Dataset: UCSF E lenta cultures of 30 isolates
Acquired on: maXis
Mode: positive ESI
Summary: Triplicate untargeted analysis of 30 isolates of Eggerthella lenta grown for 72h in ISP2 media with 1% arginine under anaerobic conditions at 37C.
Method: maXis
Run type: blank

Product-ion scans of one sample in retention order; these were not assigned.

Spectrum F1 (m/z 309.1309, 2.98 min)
{"m_z": [309.1305,121.0155,163.0699,307.1106,160.0369,307.1811,249.1114,307.1483,233.1190,251.1316,117.0682,193.0249,195.0983,169.0466,147.0510,224.9689,122.0137,157.0469,175.0269,156.8925,193.0854,241.0033,159.0157,163.0544,250.1576,253.1437,253.1025,94.0420],
 "height": [100,18,18,16,15,15,15,14,12,12,12,12,12,11,11,11,10,10,10,10,10,10,10,9,9,9,9,9]}

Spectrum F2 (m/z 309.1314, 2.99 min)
{"m_z": [309.1281,99.0433,307.1983,81.0728,123.0412,196.0815,141.0903,75.0266,169.0483,125.0575,190.9993,207.1101,100.0861,125.0989,184.1300,84.0787,115.0688,149.1406,155.1052,249.0116,266.1171,205.0369,97.0672,211.1452,272.9952,307.1212,227.0250,237.1054],
 "height": [100,15,10,10,10,9,9,8,8,8,8,8,8,8,7,7,7,7,6,6,6,6,6,6,6,6,6,6]}

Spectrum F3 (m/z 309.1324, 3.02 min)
{"m_z": [309.1319,181.0873,307.1512,223.1154,165.0889,157.0207,113.0959,289.1450,169.0479,179.1002,268.1916,230.0502,81.0683,255.1230,97.0643,292.1298,249.0766,139.0760,235.8914,191.0186,231.1495,215.1363,307.1146,144.0410,211.1483,142.9956,167.0684,200.8635],
 "height": [100,16,15,11,10,10,10,9,9,9,9,8,8,8,8,8,8,7,7,7,7,7,7,7,7,7,6,6]}

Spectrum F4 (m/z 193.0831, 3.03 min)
{"m_z": [135.0438,109.0623,107.0496,169.9494,87.0471,133.9567,190.0829,123.0764,133.0854,111.0771,136.0777,177.0959,191.0949,152.0553,111.9343,127.0287,150.9331,158.0505,158.9301,99.0429,110.9738,147.9541,151.9690,168.9468,177.1259,185.0103,134.9646,153.0937],
 "height": [100,75,72,64,59,52,52,50,50,49,48,48,48,45,44,44,44,44,44,42,42,42,42,42,41,41,36,36]}

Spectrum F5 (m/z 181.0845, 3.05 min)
{"m_z": [181.0857,123.0789,141.9591,123.1129,97.9687,159.9697,176.9816,112.0823,137.0574,138.0503,147.0793,141.0003,169.9581,150.0704,104.0056,113.9653,177.8449,93.0665,168.9653,124.0803,177.9579,131.9699,157.9743,179.0607,113.0585,107.0820,135.0820,121.1015],
 "height": [100,29,24,15,13,13,13,13,13,12,12,12,12,11,11,11,11,11,11,10,10,10,10,9,9,9,8,8]}

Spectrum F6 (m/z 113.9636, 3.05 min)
{"m_z": [113.9643,100.9401,90.9465,88.0475,95.9770,90.9980,97.0648,103.0070,83.9753],
 "height": [100,27,18,15,12,11,10,10,6]}

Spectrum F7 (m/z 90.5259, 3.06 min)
{"m_z": [87.0034,88.0216,86.0167,77.9980,88.0030],
 "height": [100,14,13,11,10]}

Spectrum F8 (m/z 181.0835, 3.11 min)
{"m_z": [123.0830,181.0831,121.0996,141.9586,148.1007,139.9616,124.0781,112.0777,135.1100,150.9729,107.0848,151.1099,97.0254,162.0873,85.0626,115.9830,120.9504,84.9573,160.0603,109.0710,159.9726,140.9616,97.9691,123.0402,125.0573,136.0847,89.0527,164.0966],
 "height": [100,92,25,22,21,19,17,14,14,13,13,13,13,13,12,12,11,11,11,11,10,10,10,10,10,8,8,7]}

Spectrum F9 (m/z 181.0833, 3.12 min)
{"m_z": [123.0804,181.0869,141.9556,97.9703,170.0866,148.0902,82.9824,81.8755,170.1140,96.9693,163.0754,107.0830,119.0838,164.0838,124.0844,158.9957,112.9912,93.0319,130.9668,159.0500,115.0079,176.0327,178.9922,96.9385,159.9681,121.1053,138.0528,156.9935],
 "height": [100,66,37,20,18,17,16,16,15,14,14,14,14,14,14,14,13,12,12,12,12,11,10,10,10,9,9,9]}

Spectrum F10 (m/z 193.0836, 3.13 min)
{"m_z": [193.0871,135.0446,152.9604,151.1134,135.1137,181.1046,175.0345,160.0796,121.0978,83.0838,101.9710,131.9288,157.0883,114.9499,147.9524,169.0315,134.0582,170.9686,135.0165,150.9158,177.1230,97.9984,136.0499,159.0213],
 "height": [100,65,60,54,32,31,30,27,26,26,26,26,25,24,24,23,22,22,22,22,22,21,20,14]}

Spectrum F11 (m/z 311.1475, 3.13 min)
{"m_z": [309.1307,311.1443,181.0831,123.0395,123.0805,137.0589,137.0947,207.1015,251.1241,130.0440,97.0730,147.1205,239.1751,263.1756,267.2097,149.0666,179.0359,217.1266,272.0263,287.0570,114.9521,144.9989,128.0883,115.0054,218.8667,265.1828,106.0463,153.1260],
 "height": [100,55,47,34,31,30,24,19,18,18,17,16,16,16,16,15,15,14,14,14,14,14,13,13,13,13,12,12]}

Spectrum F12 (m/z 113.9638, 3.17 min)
{"m_z": [113.9632,101.0094,91.0211,104.0299,97.0654,96.0460,104.0126,87.0247,102.0139,100.9372],
 "height": [100,19,19,16,16,16,15,14,13,12]}

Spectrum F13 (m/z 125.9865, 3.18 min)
{"m_z": [84.9598,79.0535,77.0076,101.9506,109.0290,97.0665,111.9668,83.0832,115.9431,102.9681],
 "height": [100,19,11,9,8,7,7,6,6,5]}

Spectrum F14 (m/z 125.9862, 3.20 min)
{"m_z": [84.9594,81.0666,108.0485,108.9520,104.0287,75.0266,121.0010,97.0625,83.0465,102.9677],
 "height": [100,9,8,8,8,7,7,6,5,3]}

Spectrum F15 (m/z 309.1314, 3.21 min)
{"m_z": [309.1304,118.9999,125.0190,307.1973,181.0841,237.1027,239.1145,251.0897,251.1250,121.0627,145.0472,151.0340,249.1197,307.1534,268.1569,98.0654,247.1317,154.9990,205.1069,235.1699,109.0651,291.2133,167.1086,84.0658,162.1345,171.0365,268.0706,236.8513],
 "height": [100,13,12,12,11,11,8,8,7,7,7,6,6,6,6,6,6,6,6,6,5,5,5,5,5,5,5,5]}

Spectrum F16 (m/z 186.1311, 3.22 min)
{"m_z": [163.1155,145.1041,127.0942,181.1267,164.1158,75.0251,186.1315,146.1085,128.0952,79.0210,93.0377,121.0661,99.0649,169.0864,143.9960,165.1203,163.9408,77.0048,182.1322,128.9485,103.0583,89.0413,135.0837,157.0198,98.9908,124.0854,157.1018,155.0559],
 "height": [100,53,35,18,12,11,11,8,4,3,3,3,3,3,3,3,3,2,2,2,2,2,2,2,2,2,2,1]}

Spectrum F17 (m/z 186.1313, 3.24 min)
{"m_z": [163.1167,145.1043,127.0947,181.1266,164.1157,99.0619,84.9585,145.9283,89.0425,75.0264,186.1328,107.0826,143.9972,109.0651,146.1062,118.9395,109.1045,128.9524,80.0571,167.0723,111.0837,129.0587,102.9711,128.0933,81.0711,110.9797,117.9356,125.0608],
 "height": [100,55,35,22,16,10,9,9,9,7,7,6,5,4,4,3,3,3,3,3,3,3,3,3,3,3,3,3]}

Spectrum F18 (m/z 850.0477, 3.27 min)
{"m_z": [807.9987,809.0025,675.9760,850.0436,299.9255,227.9292,247.9350,228.9126,164.9574,319.9347,236.9601,563.9753,250.9162,185.9480,245.9356,248.9182,243.9384,225.9325,357.9573,173.9935,412.0276,179.0654,165.0544,810.0110,246.9171,591.1301,409.9262,212.9203],
 "height": [100,21,17,12,6,6,6,5,4,4,4,4,4,3,3,3,3,3,3,3,3,3,3,3,2,2,2,2]}

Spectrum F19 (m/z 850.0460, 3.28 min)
{"m_z": [807.9975,809.0026,850.0480,227.9269,228.9101,810.0143,675.9777,248.9139,183.9531,563.9686,359.9480,129.1010,175.9853,635.9755,164.9597,411.9393,250.9051,206.9003,693.9928,348.9889,403.0394,655.9795,161.9521,238.9074,212.9240,151.9442,178.9074,155.9798],
 "height": [100,24,13,8,7,7,7,5,4,4,4,3,3,3,3,3,3,3,3,3,3,3,3,3,2,2,2,2]}

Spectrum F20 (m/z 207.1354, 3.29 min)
{"m_z": [207.1346,125.9892,173.9328,84.9606,178.7798,162.0526,131.9747,149.0670,199.9919,130.0699,146.9356,79.0520,165.0929,109.0645,158.9914,173.1320,184.9697,102.9695,167.0743,185.0264,132.0841,105.0672,114.9484,143.0357,153.1316,187.0157],
 "height": [100,35,14,14,13,12,10,10,9,9,9,9,9,8,8,8,8,8,8,8,7,6,6,6,6,6]}

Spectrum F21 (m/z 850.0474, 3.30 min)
{"m_z": [808.0015,809.0043,850.0397,228.9121,675.9745,809.9903,165.9404,245.9371,212.9119,216.9562,236.9573,248.9174,432.9449,145.1244,299.9182,266.8212,200.9578,473.2158,227.9280,329.0001,816.2390,847.4404,379.0401,323.0847,354.9066,167.9373,395.9362,406.9306],
 "height": [100,15,14,7,7,5,4,4,4,4,3,3,3,3,3,2,2,2,2,2,2,2,2,2,2,2,2,2]}

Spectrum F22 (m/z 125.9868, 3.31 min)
{"m_z": [84.9589,95.0490,84.0442,104.9484,109.0627,110.9748,97.0633,75.0248,115.9643,109.0280,102.9642],
 "height": [100,15,12,11,11,10,10,10,9,7,4]}

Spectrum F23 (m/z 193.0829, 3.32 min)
{"m_z": [120.0102,137.0936,130.0809,137.0365,152.9651,107.0688,170.0322,178.0289,105.0673,133.1005,133.9632,135.0462,159.0675,97.0682,134.9960,135.1198,111.0800,133.0659,150.1000,189.0457,184.9539,107.9625,125.9709,150.9520,83.0837,190.0960,176.0789,90.8984],
 "height": [100,88,86,84,84,78,72,72,71,69,69,67,67,64,64,64,60,60,55,55,53,52,52,52,50,48,47,43]}

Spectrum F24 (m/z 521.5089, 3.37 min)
{"m_z": [442.4815,498.4954,451.4940,498.9967,507.9966,507.5014,424.9561,163.0317,293.1291,237.9778,236.9409,295.1479,139.0095,501.4707,418.0949,489.9878,303.1119,95.0085,415.1465,199.1239,175.0407,435.8889,175.1203,432.4893,492.3206,260.0294,463.2692,197.0783],
 "height": [100,82,72,43,41,33,21,20,20,19,18,18,17,17,17,17,16,16,16,15,15,15,15,15,15,14,14,13]}

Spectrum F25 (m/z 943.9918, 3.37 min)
{"m_z": [943.9894,269.0123,819.8665,815.5312,206.8287,239.0584,798.2490,894.8248,184.0706,398.9530,431.1553,694.0171,152.0035,939.8484,228.1326,331.1803,372.8848,655.0000,871.5992,225.9809,278.8146,140.0665,295.1488,843.2192,748.1696,571.1143,770.2705,184.9439],
 "height": [100,20,16,15,15,15,15,15,14,14,14,14,13,13,13,13,13,13,13,12,12,12,12,12,11,11,11,10]}

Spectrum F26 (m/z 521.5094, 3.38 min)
{"m_z": [498.4927,442.4895,451.4899,395.4810,507.4985,271.1139,453.9901,113.0628,433.8635,503.0750,133.0001,179.0652,461.1492,253.1386,282.9209,510.4970,249.1469,333.0966,205.9254,498.9859,334.9571,187.0637,191.1035,435.0710,312.0952,438.9029,455.7475,137.0546],
 "height": [100,70,59,34,33,25,17,16,15,15,14,14,14,13,13,13,13,13,13,13,12,12,12,12,12,11,11,11]}

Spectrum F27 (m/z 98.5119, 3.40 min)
{"m_z": [96.0097,87.0039,77.9985,79.0164,86.0062,97.0004,78.0800,88.0090,78.9981,89.9394,96.0443],
 "height": [100,79,33,24,17,17,16,15,12,7,4]}

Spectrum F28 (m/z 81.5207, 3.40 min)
{"m_z": [79.0172,79.0030,77.0193,75.0101],
 "height": [100,21,9,8]}

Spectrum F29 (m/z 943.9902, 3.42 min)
{"m_z": [943.9907,199.0756,325.2051,479.3424,172.0388,470.4845,157.0169,263.0695,322.9424,554.9473,783.6123,412.4683,615.8983,656.4525,732.7045,153.0638,321.1045,409.1790,495.2609,757.1667,183.1064,269.1219,307.1870,520.1879,866.9644,209.0830,278.1537,441.1129],
 "height": [100,16,15,13,12,12,11,11,11,11,11,11,11,11,11,10,10,10,10,10,10,10,10,10,10,10,10,10]}

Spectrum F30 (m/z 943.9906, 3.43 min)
{"m_z": [943.9993,491.0355,97.0646,307.1477,322.8412,120.0779,623.3676,384.4007,894.3824,189.9373,573.0197,100.9605,160.8876,553.2122,909.2271,131.0711,160.1126,523.2581,306.8153,332.9185,579.1073,676.6315,500.1115,559.1044,572.2944,654.8218,256.8801,464.5417],
 "height": [100,16,12,12,12,11,11,11,11,11,11,11,10,10,10,10,10,10,9,9,9,9,9,9,9,9,9,9]}

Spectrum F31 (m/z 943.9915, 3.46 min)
{"m_z": [943.9877,210.9385,113.0663,135.9736,903.0994,502.4655,623.2996,263.8856,543.0182,680.3633,777.0055,313.1203,421.0960,239.0968,275.8214,899.0279,173.8742,589.8638,95.0860,645.8338,439.7310,796.6464,329.1942,617.9854,159.0515,294.8647,392.0557,481.1864],
 "height": [100,14,13,13,12,11,11,11,11,11,11,11,11,10,10,10,10,10,9,9,9,9,9,9,8,8,8,8]}

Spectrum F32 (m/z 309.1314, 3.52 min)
{"m_z": [309.1345,84.0794,81.0695,200.8539,121.1001,144.0436,288.1827,277.0569,145.0510,213.0614,111.1163,127.0413,139.8835,139.0691,143.9926,258.8647,307.1861,206.1149,252.0252,123.0837,126.0555,190.9986,237.8731,146.0409,220.0723,225.0428,265.1417,268.9753],
 "height": [100,17,15,15,14,11,11,11,9,9,9,9,9,9,9,9,9,8,8,7,7,7,7,7,7,7,7,7]}

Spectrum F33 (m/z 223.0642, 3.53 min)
{"m_z": [207.0320,191.0013,223.0632,209.0059,208.0325,209.0286,162.9708,133.0122,192.0059,192.9957,159.9689,175.9765,157.0193,119.0844,210.0143,190.0644,123.0822,83.0858,95.0827,178.0938,162.0987,180.1233,141.9600,165.1026,91.0556,137.0557,178.9676,199.0316],
 "height": [100,44,42,16,14,12,10,10,10,10,10,8,8,7,7,7,7,7,6,6,6,6,6,6,5,5,5,5]}

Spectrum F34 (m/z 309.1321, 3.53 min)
{"m_z": [309.1319,307.1879,89.0614,149.0542,194.0999,181.0894,86.0992,123.0794,245.2010,163.0008,81.0709,177.0637,307.1003,153.0013,191.1053,216.1027,261.1037,177.0903,200.8563,121.0986,202.1071,261.1444,251.1632,97.0639,196.9795,285.1703,163.0449,179.0643],
 "height": [100,14,13,12,12,11,11,11,11,10,10,9,9,9,9,9,9,9,9,8,8,8,8,8,8,8,7,7]}

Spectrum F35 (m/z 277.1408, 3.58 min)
{"m_z": [277.1438,109.1030,212.9510,246.1541,172.0244,82.0266,149.0200,167.0620,233.1339,99.0459,135.0479,140.8717,221.0806,115.0795,229.1169,132.9052,153.0703,156.0669,275.1583,204.1539,181.0812,193.0314,110.1046,173.0532,181.0563,153.0253,201.0420,216.9392],
 "height": [100,19,15,11,8,7,7,7,7,7,6,6,6,6,6,6,6,6,6,5,5,5,5,5,5,5,5,5]}

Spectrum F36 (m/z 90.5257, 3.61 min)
{"m_z": [87.0037,82.9964,88.0038,88.0230,78.0013],
 "height": [100,43,37,22,17]}

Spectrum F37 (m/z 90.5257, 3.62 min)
{"m_z": [87.0048,88.0223,79.0178,88.0024,77.9986],
 "height": [100,24,20,12,9]}

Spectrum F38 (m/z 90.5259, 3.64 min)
{"m_z": [87.0040,88.0227,82.9967,86.0198,77.9970],
 "height": [100,21,15,12,5]}

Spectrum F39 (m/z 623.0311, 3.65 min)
{"m_z": [623.0357,227.9264,331.9566,247.9307,212.9203,225.9319,413.9687,245.9391,252.9324,228.9185,477.9880,210.9228,393.9677,540.0067,182.9764,475.9834,558.0194,289.9427,254.9264,267.9420,311.9516,309.9564,415.9612,241.9475,123.0402,274.9257,186.9638,220.9195],
 "height": [100,86,65,60,48,38,38,36,35,31,30,30,28,28,27,26,26,25,24,24,23,22,22,22,21,21,21,20]}

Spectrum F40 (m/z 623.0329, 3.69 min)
{"m_z": [623.0368,228.9091,540.0095,227.9269,393.9714,269.9414,475.9967,229.9186,245.9346,247.9374,352.9458,287.9481,311.9492,225.9298,309.9502,274.9282,455.9821,477.9810,331.9586,329.9595,267.9424,186.9612,270.9258,244.9247,254.9260,415.9707,332.9525,232.9187],
 "height": [100,82,68,63,63,58,55,51,47,41,40,36,35,35,35,34,33,33,32,32,31,31,30,29,29,29,29,28]}

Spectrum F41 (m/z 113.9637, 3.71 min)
{"m_z": [113.9640,97.0644,89.9993,102.0096,91.0009,81.0136,111.0237,95.0479,103.9481,99.9576,112.0109],
 "height": [100,17,12,11,10,10,10,8,7,5,5]}

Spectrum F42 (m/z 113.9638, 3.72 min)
{"m_z": [113.9635,83.0470,80.9928,102.0311,104.0261],
 "height": [100,17,13,10,9]}

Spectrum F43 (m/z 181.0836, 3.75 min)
{"m_z": [181.0845,123.0807,123.0416,159.9702,141.9594,113.9624,113.9441,156.9816,95.0492,89.9387,95.9729,158.9742,97.9725,119.0846,163.1472,111.0433,112.9551,140.9492,111.9684,167.1153,120.0499,132.9774,137.0592,139.0533,112.0751,162.0932,168.9522,156.0585],
 "height": [100,41,33,31,26,13,13,11,10,9,9,9,9,8,8,8,8,8,7,7,7,7,7,7,6,5,5,4]}

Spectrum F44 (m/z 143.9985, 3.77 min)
{"m_z": [121.9648,131.9606,84.9605,104.0072,122.0207,127.0379,132.9589,103.9564,123.0387,108.9923,88.9906,96.9920,117.0055,85.0629,98.9852,119.9951,113.0571,131.0385,118.9438,97.9897,101.9455,102.0769,132.0146,84.9379,143.9958],
 "height": [100,73,70,56,47,16,14,13,13,12,12,10,10,10,10,9,9,9,8,7,7,7,7,7,5]}

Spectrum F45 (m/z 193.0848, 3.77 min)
{"m_z": [193.0871,135.0426,107.0489,123.9611,170.9722,83.0228,95.0881,175.0760,109.9295,115.9482,133.9624,154.9671,164.9806,165.0865,156.9985,131.9424,158.0380,150.9330,142.9997],
 "height": [100,94,87,62,61,48,48,47,44,38,37,37,31,30,26,22,21,18,15]}

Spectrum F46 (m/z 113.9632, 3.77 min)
{"m_z": [113.9645,91.0003,90.9509,91.0185,79.0521,112.0738,96.0420,91.9986],
 "height": [100,11,10,10,9,9,8,8]}

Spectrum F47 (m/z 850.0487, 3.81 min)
{"m_z": [808.0044,809.0032,850.0442,212.9147,227.9246,675.9662,543.9575,123.0788,248.9168,808.2210,155.1032,359.9426,431.9464,676.9838,655.9802,299.9223,167.9965,285.1882,846.4236,368.9448,340.9007,517.2572,213.0739,245.9368,484.7988,383.9003,462.1093,522.3712],
 "height": [100,22,13,10,9,8,6,6,5,5,4,4,4,4,4,4,4,3,3,3,3,3,3,3,3,3,3,3]}

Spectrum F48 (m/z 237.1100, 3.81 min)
{"m_z": [237.1118,185.9495,219.1381,127.0072,219.0880,97.9916,196.0293,177.0933,197.0487,117.9394,139.0057,150.9812,208.9589,189.0457,128.0609,218.1951,99.0806,128.0193,184.9048,135.9597,195.0396,85.0653,185.0683,195.9080,98.9756,213.9223,199.1486,218.0383],
 "height": [100,31,26,22,22,21,19,17,17,17,16,16,16,15,14,14,14,14,14,13,13,12,11,11,9,8,6,5]}

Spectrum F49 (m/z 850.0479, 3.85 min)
{"m_z": [808.0017,809.0162,850.0423,245.9381,809.9981,248.9153,299.9257,655.9822,226.9124,228.9082,167.9407,675.9755,807.9041,324.9273,247.9323,227.9236,508.8929,693.9785,212.9139,164.9594,291.6850,170.9937,225.9254,441.1891,563.9640,359.9510,807.8608,480.9162],
 "height": [100,12,11,6,6,5,5,5,5,5,4,4,4,4,4,4,3,3,3,3,3,3,3,3,3,3,3,3]}

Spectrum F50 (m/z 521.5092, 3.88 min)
{"m_z": [498.4896,442.4904,451.4930,507.4971,442.5328,498.9941,262.2022,99.0435,283.1608,97.0632,229.9285,380.9043,395.4781,101.0562,439.0517,489.6602,320.1340,207.0177,337.1334,381.1753,453.2345,175.0736,247.9399,317.0140,489.4966,207.0952,220.8962,231.0488],
 "height": [100,67,63,53,26,25,20,20,20,20,20,20,18,18,18,18,17,17,17,17,17,16,16,16,16,16,16,16]}

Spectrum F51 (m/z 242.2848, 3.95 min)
{"m_z": [242.2867,97.9906,222.0934,189.0431,99.9863,115.9651,155.0190,215.1495,119.0868,227.9920,167.0989,178.0780,88.9829,139.0733,123.0801,175.0334,201.0167,169.0862,181.0892,158.9288,158.9780,123.0151,111.9662,125.0593,113.9839],
 "height": [100,21,17,16,16,16,16,15,14,13,13,13,12,12,11,11,11,9,9,9,9,8,7,7,6]}
